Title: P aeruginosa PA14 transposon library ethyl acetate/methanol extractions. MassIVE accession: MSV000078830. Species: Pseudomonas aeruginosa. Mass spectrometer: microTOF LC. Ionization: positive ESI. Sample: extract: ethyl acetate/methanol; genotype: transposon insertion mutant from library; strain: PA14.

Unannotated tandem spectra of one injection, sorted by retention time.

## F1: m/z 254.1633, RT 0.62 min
(98.0591,9)
(125.0725,14)
(154.0647,9)
(167.1187,30)
(195.1118,100)
(196.1136,23)
(197.1248,5)
(234.9476,6)
(237.1335,6)
(254.1622,7)

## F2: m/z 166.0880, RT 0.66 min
(77.0386,12)
(91.0551,15)
(93.0698,7)
(95.0493,12)
(103.0549,84)
(104.0572,12)
(105.0450,13)
(118.0637,4)
(120.0815,100)
(121.0850,6)

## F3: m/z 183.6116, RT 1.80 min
(81.0478,16)
(82.0492,6)
(83.0626,7)
(93.0474,24)
(104.0581,6)
(110.0709,100)
(112.0536,6)
(123.0028,8)
(149.0742,8)
(156.0729,8)

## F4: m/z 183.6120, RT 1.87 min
(83.0616,8)
(86.0981,6)
(93.0445,13)
(94.0452,6)
(110.0725,100)
(111.0708,11)
(116.0698,6)
(121.0736,5)
(138.0634,6)
(170.0614,5)

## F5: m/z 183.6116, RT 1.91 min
(82.0551,14)
(83.0610,24)
(93.0440,18)
(110.0734,100)
(111.0738,12)
(112.0672,9)
(116.0615,8)
(156.0889,14)
(162.1023,10)
(168.0641,10)

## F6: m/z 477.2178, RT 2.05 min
(150.0576,37)
(151.0597,23)
(157.0959,24)
(185.0922,21)
(214.0488,37)
(229.1518,100)
(230.1606,15)
(237.1191,29)
(249.0870,20)
(378.1266,41)

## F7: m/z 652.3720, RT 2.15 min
(181.0968,8)
(208.1078,19)
(211.1409,8)
(217.1159,30)
(314.1714,100)
(315.1765,14)
(322.1758,14)
(339.2032,26)
(427.2548,8)
(634.3619,19)

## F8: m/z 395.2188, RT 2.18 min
(70.0678,23)
(110.0729,68)
(155.0935,100)
(183.1468,24)
(199.1044,28)
(209.1089,19)
(217.1156,46)
(248.1163,22)
(249.0975,39)
(266.1301,49)

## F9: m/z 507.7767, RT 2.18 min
(155.0919,21)
(191.0789,24)
(195.1092,20)
(217.1170,100)
(266.1239,22)
(314.1745,55)
(345.1672,23)
(363.1755,41)
(474.2159,29)
(491.2303,20)

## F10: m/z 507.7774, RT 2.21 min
(181.0967,25)
(213.1214,38)
(217.1167,100)
(237.1127,27)
(266.1254,51)
(314.1700,74)
(346.1548,21)
(363.1777,26)
(474.2062,34)
(491.2380,21)

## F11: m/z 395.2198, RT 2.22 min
(110.0719,94)
(155.0921,50)
(199.1051,12)
(211.1427,14)
(217.1186,64)
(249.0965,46)
(266.1237,100)
(267.1234,13)
(314.1657,22)
(363.1829,13)

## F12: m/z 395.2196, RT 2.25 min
(70.0668,24)
(86.0972,15)
(110.0730,55)
(155.0922,55)
(217.1163,52)
(229.1516,16)
(248.1158,15)
(249.0939,30)
(266.1234,100)
(314.1743,19)

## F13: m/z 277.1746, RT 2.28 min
(70.0679,71)
(84.0463,23)
(98.0618,23)
(147.0769,22)
(169.1343,35)
(183.1498,69)
(197.1292,17)
(211.1429,100)
(227.1044,15)
(244.1269,20)

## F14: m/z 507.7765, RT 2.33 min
(110.0724,31)
(191.0832,31)
(213.1211,37)
(217.1161,100)
(232.1353,17)
(267.1304,19)
(268.1732,17)
(314.1736,28)
(328.1641,17)
(346.1508,28)

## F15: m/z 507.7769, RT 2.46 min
(217.1208,100)
(237.1201,17)
(263.1335,17)
(266.1238,16)
(314.1696,46)
(345.1682,18)
(346.1540,21)
(363.1733,31)
(474.2097,23)
(491.2395,16)

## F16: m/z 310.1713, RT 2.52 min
(70.0666,50)
(84.0812,13)
(120.0822,44)
(129.1067,17)
(130.0918,14)
(147.1120,44)
(217.1325,24)
(226.1541,17)
(244.1641,100)
(245.1561,25)

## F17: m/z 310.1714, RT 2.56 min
(70.0662,31)
(84.0814,17)
(120.0804,48)
(130.0852,18)
(147.1131,47)
(209.1286,12)
(217.1320,44)
(226.1532,18)
(244.1647,100)
(301.1726,13)

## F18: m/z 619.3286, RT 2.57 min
(104.0563,13)
(217.1347,33)
(218.1323,14)
(226.1561,13)
(229.1053,17)
(244.1644,100)
(245.1484,15)
(376.1705,21)
(377.1793,12)
(391.2419,22)

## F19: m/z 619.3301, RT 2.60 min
(201.1065,15)
(217.1342,33)
(226.1514,18)
(244.1623,100)
(245.1323,17)
(263.1364,13)
(376.1683,41)
(391.2308,22)
(488.2804,28)
(619.3340,30)

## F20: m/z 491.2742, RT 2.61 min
(136.0749,18)
(173.0948,10)
(227.1016,20)
(229.1515,100)
(230.1545,20)
(233.1259,14)
(235.1504,12)
(244.1346,9)
(245.1292,14)
(263.1339,22)

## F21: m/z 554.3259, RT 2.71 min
(200.1387,11)
(201.1255,10)
(229.1513,100)
(263.1379,16)
(326.2068,86)
(327.2184,12)
(344.1802,10)
(360.1926,17)
(439.1966,12)
(552.2831,10)

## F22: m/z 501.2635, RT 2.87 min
(136.0762,16)
(155.0827,24)
(183.1481,35)
(213.0830,35)
(230.1134,100)
(233.1227,14)
(245.1268,20)
(252.1318,23)
(261.1222,40)
(337.2229,36)

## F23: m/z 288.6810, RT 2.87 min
(70.0679,12)
(86.0942,14)
(110.0707,100)
(116.0718,14)
(178.1362,56)
(206.1337,19)
(223.1551,47)
(224.1537,13)
(251.1515,35)
(252.1493,13)

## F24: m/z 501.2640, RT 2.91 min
(136.0744,18)
(155.0822,29)
(183.1469,42)
(213.0884,43)
(230.1122,100)
(231.1147,15)
(233.1248,24)
(245.1262,16)
(261.1186,20)
(337.2261,47)

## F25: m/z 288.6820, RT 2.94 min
(70.0698,11)
(110.0719,100)
(112.0741,8)
(116.0718,35)
(138.0677,7)
(178.1332,53)
(179.1358,9)
(206.1277,8)
(223.1535,63)
(251.1519,26)

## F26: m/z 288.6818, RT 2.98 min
(70.0693,10)
(83.0578,7)
(95.0615,10)
(110.0709,100)
(116.0717,16)
(178.1319,38)
(206.1251,7)
(223.1554,62)
(224.1582,10)
(251.1488,20)

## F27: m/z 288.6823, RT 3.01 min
(70.0661,7)
(83.0608,7)
(93.0427,5)
(95.0615,7)
(110.0723,100)
(111.0752,4)
(116.0697,15)
(178.1327,37)
(223.1552,36)
(251.1517,14)

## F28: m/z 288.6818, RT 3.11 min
(70.0692,7)
(110.0715,100)
(116.0701,18)
(159.0654,10)
(178.1348,42)
(181.1227,6)
(223.1520,75)
(233.1459,12)
(251.1506,18)
(286.1750,11)

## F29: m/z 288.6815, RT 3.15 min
(86.0978,19)
(110.0713,100)
(116.0698,34)
(178.1362,55)
(181.1075,11)
(208.0770,10)
(223.1558,39)
(251.1479,13)
(270.1829,30)
(286.1758,13)

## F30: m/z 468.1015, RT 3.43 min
(159.1056,6)
(168.0311,5)
(225.0678,8)
(227.1363,6)
(237.0398,5)
(242.1531,5)
(244.1682,18)
(247.0481,100)
(253.0380,12)
(262.0497,10)

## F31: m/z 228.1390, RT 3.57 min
(134.0635,6)
(159.0687,17)
(168.0723,7)
(171.0603,5)
(172.0796,5)
(183.9319,5)
(184.0745,100)
(185.0826,54)
(186.0921,40)
(228.1378,45)

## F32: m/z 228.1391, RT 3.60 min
(144.0432,13)
(158.0619,14)
(159.0699,100)
(160.0797,21)
(162.0535,18)
(172.0713,21)
(184.0742,78)
(185.0752,33)
(186.0868,18)
(228.1355,45)

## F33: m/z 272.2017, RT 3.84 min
(159.0680,35)
(168.0808,5)
(172.0737,19)
(173.0788,4)
(184.0759,17)
(185.0825,11)
(186.0974,5)
(198.0897,4)
(270.1866,34)
(272.2012,100)

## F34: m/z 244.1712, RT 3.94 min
(159.0673,78)
(160.0703,16)
(168.0796,3)
(172.0748,20)
(173.0795,5)
(184.0749,29)
(185.0808,11)
(186.0857,5)
(242.1533,19)
(244.1695,100)

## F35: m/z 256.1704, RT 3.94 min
(159.0674,100)
(172.0744,59)
(174.0520,27)
(184.0723,79)
(185.0797,24)
(186.0829,29)
(188.0676,48)
(194.1496,20)
(198.0890,57)
(199.0921,20)

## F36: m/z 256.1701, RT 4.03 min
(93.0589,19)
(125.0329,18)
(129.0777,20)
(146.0515,24)
(159.0688,100)
(175.0612,44)
(184.0761,47)
(186.0541,43)
(202.0892,28)
(256.1670,46)

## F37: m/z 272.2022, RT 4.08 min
(159.0668,44)
(168.0806,6)
(172.0749,12)
(173.0806,3)
(175.0629,3)
(184.0746,16)
(185.0797,19)
(186.0879,5)
(270.1844,45)
(272.2000,100)

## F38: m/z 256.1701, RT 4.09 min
(130.0642,16)
(159.0650,100)
(168.0804,14)
(172.0745,33)
(173.0752,12)
(175.0614,47)
(184.0741,31)
(186.0537,48)
(198.0990,17)
(256.1674,38)

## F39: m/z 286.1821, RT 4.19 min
(132.0490,27)
(146.0623,33)
(159.0674,73)
(162.0557,44)
(172.0731,49)
(175.0620,100)
(183.0599,31)
(184.0735,39)
(198.0945,60)
(286.1839,72)

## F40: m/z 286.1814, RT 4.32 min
(159.0671,36)
(162.0552,13)
(172.0735,18)
(175.0624,46)
(184.0730,32)
(186.0634,14)
(188.0738,13)
(198.0889,59)
(284.2022,40)
(286.1797,100)

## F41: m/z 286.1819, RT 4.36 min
(158.0614,15)
(159.0670,49)
(160.0676,16)
(184.0753,21)
(186.0589,25)
(188.0689,20)
(198.0893,52)
(199.0921,16)
(284.1991,36)
(286.1788,100)

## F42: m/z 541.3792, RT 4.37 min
(270.1844,100)
(271.1858,16)
(272.2012,82)
(273.1999,9)
(284.1916,4)
(286.1798,6)
(299.0112,4)

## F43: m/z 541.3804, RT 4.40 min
(270.1836,100)
(271.1842,24)
(272.2002,70)
(273.2015,8)

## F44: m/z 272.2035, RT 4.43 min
(159.0684,42)
(160.0708,7)
(168.0799,5)
(172.0757,21)
(173.0808,5)
(184.0756,33)
(185.0818,19)
(186.0882,7)
(270.1861,33)
(272.2024,100)

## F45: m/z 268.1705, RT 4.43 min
(158.0563,5)
(159.0679,42)
(168.0795,15)
(172.0742,24)
(173.0813,4)
(184.0751,100)
(185.0832,63)
(186.0885,14)
(198.0889,12)

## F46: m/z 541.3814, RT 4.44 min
(270.1855,100)
(271.1902,21)
(272.2006,87)
(273.2072,12)

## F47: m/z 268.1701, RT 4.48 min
(159.0669,82)
(160.0735,5)
(168.0790,13)
(172.0748,31)
(173.0799,5)
(184.0750,100)
(185.0813,50)
(186.0897,18)
(198.0893,16)
(199.0974,4)

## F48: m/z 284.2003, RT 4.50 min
(130.0645,17)
(159.0673,100)
(172.0782,18)
(173.0836,27)
(183.0688,18)
(184.0750,40)
(186.0523,36)
(198.0932,34)
(212.1015,16)
(284.2006,74)

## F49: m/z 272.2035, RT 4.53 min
(159.0678,36)
(160.0712,5)
(168.0802,6)
(172.0759,22)
(173.0796,5)
(184.0755,30)
(185.0811,17)
(186.0881,7)
(270.1851,36)
(272.2009,100)

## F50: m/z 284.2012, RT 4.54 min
(159.0691,48)
(160.0693,23)
(162.0563,29)
(172.0771,32)
(175.0599,53)
(184.0735,93)
(186.0556,49)
(198.0907,65)
(226.1299,24)
(284.2031,100)

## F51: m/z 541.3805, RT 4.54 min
(270.1853,100)
(271.1907,17)
(272.1979,68)
(273.2001,17)

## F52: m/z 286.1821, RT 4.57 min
(159.0671,81)
(160.0756,17)
(172.0751,32)
(175.0608,39)
(184.0751,32)
(185.0815,25)
(186.0628,29)
(198.0896,47)
(284.2017,85)
(286.1808,100)

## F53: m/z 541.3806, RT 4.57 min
(270.1848,100)
(271.1870,18)
(272.1992,57)
(273.2054,9)

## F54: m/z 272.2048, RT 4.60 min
(159.0684,40)
(160.0720,5)
(168.0797,4)
(172.0762,20)
(173.0802,4)
(184.0762,26)
(185.0824,17)
(186.0876,5)
(270.1865,29)
(272.2039,100)

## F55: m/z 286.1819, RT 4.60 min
(159.0684,63)
(172.0746,20)
(175.0647,51)
(184.0734,43)
(185.0806,16)
(186.0649,30)
(198.0903,39)
(212.1059,17)
(284.2019,63)
(286.1834,100)

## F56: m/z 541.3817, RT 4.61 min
(270.1849,70)
(271.1867,15)
(272.2007,100)
(273.2039,17)

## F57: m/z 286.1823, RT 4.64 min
(146.0612,17)
(159.0675,60)
(175.0621,100)
(183.0682,21)
(184.0767,37)
(186.0587,55)
(188.0695,36)
(198.0908,30)
(284.1978,20)
(286.1825,98)

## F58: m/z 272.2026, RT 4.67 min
(159.0680,44)
(160.0732,5)
(172.0744,21)
(173.0809,8)
(175.0631,4)
(184.0743,16)
(185.0827,12)
(186.0851,5)
(270.1837,24)
(272.2009,100)

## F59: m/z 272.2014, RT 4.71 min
(159.0674,30)
(160.0695,6)
(172.0743,22)
(175.0612,7)
(184.0724,18)
(185.0807,11)
(188.0705,4)
(214.1243,5)
(270.1816,38)
(272.2007,100)

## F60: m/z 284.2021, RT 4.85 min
(159.0685,28)
(172.0759,16)
(175.0622,43)
(184.0759,49)
(185.0819,26)
(186.0550,100)
(187.0499,11)
(188.0697,29)
(201.0811,12)
(284.2017,96)

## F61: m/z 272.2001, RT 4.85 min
(159.0681,35)
(172.0726,35)
(173.0755,8)
(175.0612,15)
(184.0718,29)
(185.0767,16)
(186.0915,11)
(209.9849,8)
(270.1923,8)
(272.1986,100)

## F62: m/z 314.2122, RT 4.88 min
(159.0686,22)
(172.0776,16)
(175.0602,23)
(176.0657,24)
(183.0689,14)
(184.0732,25)
(185.0832,15)
(188.0727,14)
(312.2269,17)
(314.2095,100)

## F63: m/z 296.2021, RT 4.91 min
(159.0677,89)
(168.0811,15)
(172.0750,78)
(173.0835,18)
(184.0764,41)
(185.0838,28)
(196.0753,20)
(198.0935,19)
(210.0899,37)
(296.1999,100)

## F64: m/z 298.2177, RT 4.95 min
(159.0678,31)
(160.0685,4)
(172.0746,30)
(173.0805,10)
(184.0733,22)
(185.0824,16)
(186.0901,3)
(200.1063,4)
(296.2017,12)
(298.2144,100)

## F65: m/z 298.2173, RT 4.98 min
(159.0668,26)
(160.0713,6)
(168.0766,4)
(172.0743,14)
(184.0749,25)
(185.0818,17)
(186.0889,6)
(198.0920,4)
(296.1979,7)
(298.2165,100)

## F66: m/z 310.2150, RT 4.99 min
(159.0679,100)
(172.0738,27)
(173.0756,29)
(183.0701,20)
(184.0752,40)
(185.0835,19)
(186.0873,17)
(224.1101,13)
(245.1015,15)
(310.2149,64)

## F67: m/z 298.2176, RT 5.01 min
(159.0678,31)
(168.0822,6)
(172.0765,16)
(173.0779,3)
(184.0754,30)
(185.0827,19)
(186.0868,7)
(198.0902,6)
(296.1981,3)
(298.2166,100)

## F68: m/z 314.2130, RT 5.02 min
(158.0593,10)
(159.0666,32)
(160.0752,11)
(172.0764,11)
(175.0633,29)
(184.0729,17)
(186.0579,10)
(188.0681,11)
(312.2301,24)
(314.2122,100)

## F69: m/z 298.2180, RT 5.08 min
(159.0674,47)
(160.0692,5)
(168.0783,9)
(172.0743,27)
(184.0743,38)
(185.0817,22)
(186.0897,10)
(198.0899,4)
(199.0936,4)
(298.2151,100)

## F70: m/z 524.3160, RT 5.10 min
(153.1277,17)
(169.0452,13)
(183.0944,11)
(211.1283,84)
(212.1423,11)
(315.1614,22)
(357.1865,84)
(379.2660,12)
(381.2599,100)
(509.3193,11)

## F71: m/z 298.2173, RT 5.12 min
(159.0657,16)
(160.0708,3)
(168.0818,6)
(172.0728,22)
(173.0821,4)
(184.0742,39)
(185.0809,17)
(186.0860,10)
(198.0899,8)
(298.2150,100)

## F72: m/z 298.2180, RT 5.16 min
(159.0672,21)
(160.0690,3)
(168.0788,2)
(172.0748,13)
(173.0813,2)
(184.0746,27)
(185.0822,25)
(186.0891,11)
(198.0909,4)
(298.2157,100)

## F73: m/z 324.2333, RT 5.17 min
(146.0280,18)
(159.0686,20)
(172.0736,62)
(183.0694,29)
(184.0741,28)
(185.0793,24)
(186.0878,18)
(198.0904,39)
(199.0921,31)
(324.2334,100)

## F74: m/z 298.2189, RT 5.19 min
(159.0683,29)
(160.0734,3)
(168.0831,5)
(172.0736,16)
(173.0813,4)
(184.0750,28)
(185.0818,23)
(186.0885,8)
(198.0914,2)
(298.2166,100)

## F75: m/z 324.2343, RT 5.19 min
(159.0676,12)
(160.0722,11)
(172.0724,30)
(173.0771,13)
(184.0752,24)
(185.0824,20)
(192.0241,5)
(198.0911,30)
(199.0964,10)
(324.2331,100)

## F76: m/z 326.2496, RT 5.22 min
(159.0671,21)
(172.0745,36)
(173.0815,15)
(184.0755,20)
(185.0803,12)
(198.0880,18)
(199.0963,14)
(200.1025,10)
(324.2344,57)
(326.2451,100)

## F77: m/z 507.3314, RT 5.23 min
(107.0861,5)
(135.1150,21)
(153.1266,100)
(154.1321,7)
(171.1374,43)
(507.3302,11)

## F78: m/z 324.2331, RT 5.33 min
(159.0692,22)
(160.0721,16)
(172.0749,40)
(173.0818,22)
(184.0719,39)
(185.0830,25)
(186.0896,17)
(198.0905,40)
(199.0961,10)
(324.2311,100)

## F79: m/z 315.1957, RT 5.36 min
(146.0626,34)
(159.0689,93)
(160.0721,36)
(172.0736,39)
(175.0628,79)
(188.0675,100)
(189.0767,52)
(200.0649,41)
(312.2274,39)
(313.2272,46)

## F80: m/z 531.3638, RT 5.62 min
(95.0803,16)
(99.0804,24)
(107.0837,21)
(135.1175,15)
(137.1364,25)
(153.1263,100)
(163.1487,38)
(171.1363,32)
(179.1427,21)
(181.1539,49)

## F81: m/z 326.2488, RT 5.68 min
(159.0677,21)
(171.0852,9)
(172.0669,20)
(184.0758,25)
(185.0796,19)
(186.0836,23)
(190.0278,10)
(198.0949,13)
(256.1703,9)
(326.2479,100)

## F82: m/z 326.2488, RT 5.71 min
(105.0355,14)
(120.0446,14)
(159.0656,40)
(172.0694,63)
(173.0686,15)
(184.0733,36)
(185.0807,79)
(190.0361,17)
(236.7705,22)
(326.2457,100)

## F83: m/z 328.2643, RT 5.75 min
(111.0237,10)
(125.1040,10)
(159.0663,41)
(180.0880,10)
(184.0750,36)
(186.0880,11)
(190.0301,10)
(213.0436,11)
(326.2462,100)
(328.2612,94)

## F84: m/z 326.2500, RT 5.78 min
(159.0679,29)
(160.0835,11)
(168.0806,10)
(172.0735,30)
(184.0741,48)
(185.0803,21)
(186.0907,17)
(190.0241,13)
(217.0349,11)
(326.2463,100)

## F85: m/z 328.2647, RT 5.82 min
(96.9914,6)
(159.0625,16)
(168.0805,22)
(175.0261,6)
(184.0746,26)
(185.0838,10)
(186.0842,10)
(228.1219,5)
(326.2469,50)
(328.2599,100)

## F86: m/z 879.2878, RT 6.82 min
(116.0519,7)
(172.1162,28)
(286.0334,8)
(471.1035,100)
(472.1076,24)
(473.1034,49)
(474.1041,6)
(475.0952,6)

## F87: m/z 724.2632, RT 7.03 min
(667.2041,5)
(683.2379,25)
(684.2374,9)
(685.2404,12)
(685.4413,100)
(686.4424,30)

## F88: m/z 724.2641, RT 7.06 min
(667.2040,4)
(683.2409,33)
(684.2363,6)
(685.2368,12)
(685.4446,100)
(686.4451,30)

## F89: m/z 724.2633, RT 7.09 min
(683.2354,28)
(684.2391,9)
(685.2368,11)
(685.4409,100)
(686.4426,28)

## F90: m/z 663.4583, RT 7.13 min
(383.1362,38)
(384.1425,10)
(439.1996,76)
(440.2050,18)
(495.2654,100)
(496.2667,28)
(551.3263,94)
(552.3323,21)
(607.3928,35)
(608.3920,12)

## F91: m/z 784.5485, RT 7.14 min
(122.0974,100)
(123.1009,11)
(124.0867,10)
(286.1787,6)
(452.2976,7)
(495.2712,11)

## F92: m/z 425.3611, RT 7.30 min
(241.0748,5)
(367.2572,4)
(377.2306,6)
(383.0092,3)
(423.3214,16)
(425.3568,100)

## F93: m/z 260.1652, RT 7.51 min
(130.0643,8)
(133.0544,9)
(145.0472,7)
(147.0651,31)
(175.0635,100)
(176.0660,11)
(187.0659,11)
(188.0695,26)
(200.0940,7)
(258.1432,13)

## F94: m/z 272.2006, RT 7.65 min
(159.0714,55)
(168.0767,26)
(172.0735,50)
(175.0569,60)
(184.0676,59)
(185.0812,50)
(186.0840,26)
(188.0687,22)
(268.1086,22)
(270.1855,100)

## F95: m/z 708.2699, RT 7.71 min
(317.0396,8)
(333.0462,7)
(383.0819,9)
(433.1104,10)
(651.2059,20)
(653.2075,6)
(667.2371,100)
(668.2402,43)
(669.2305,55)
(670.2314,12)

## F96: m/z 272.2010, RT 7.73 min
(159.0656,29)
(160.0751,8)
(168.0885,7)
(173.0834,12)
(175.0650,14)
(184.0755,19)
(185.0810,23)
(188.0694,7)
(270.1863,31)
(272.1982,100)

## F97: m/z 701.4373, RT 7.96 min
(188.0792,5)
(201.1668,4)
(226.9404,4)
(260.1586,8)
(267.1934,5)
(345.0692,7)
(358.1323,7)
(366.1257,6)
(563.4827,8)
(701.4329,100)

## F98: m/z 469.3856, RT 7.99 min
(102.0912,14)
(172.1127,15)
(287.1710,25)
(311.2962,100)
(312.3027,17)
(328.3197,13)
(368.3560,73)
(369.3417,24)
(393.1833,12)
(469.3922,15)

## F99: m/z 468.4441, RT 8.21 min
(102.1049,9)
(123.1172,9)
(172.1118,25)
(311.2965,100)
(312.3023,13)
(328.3236,11)
(368.3538,65)
(369.3617,18)
(447.4829,10)
(468.4475,59)
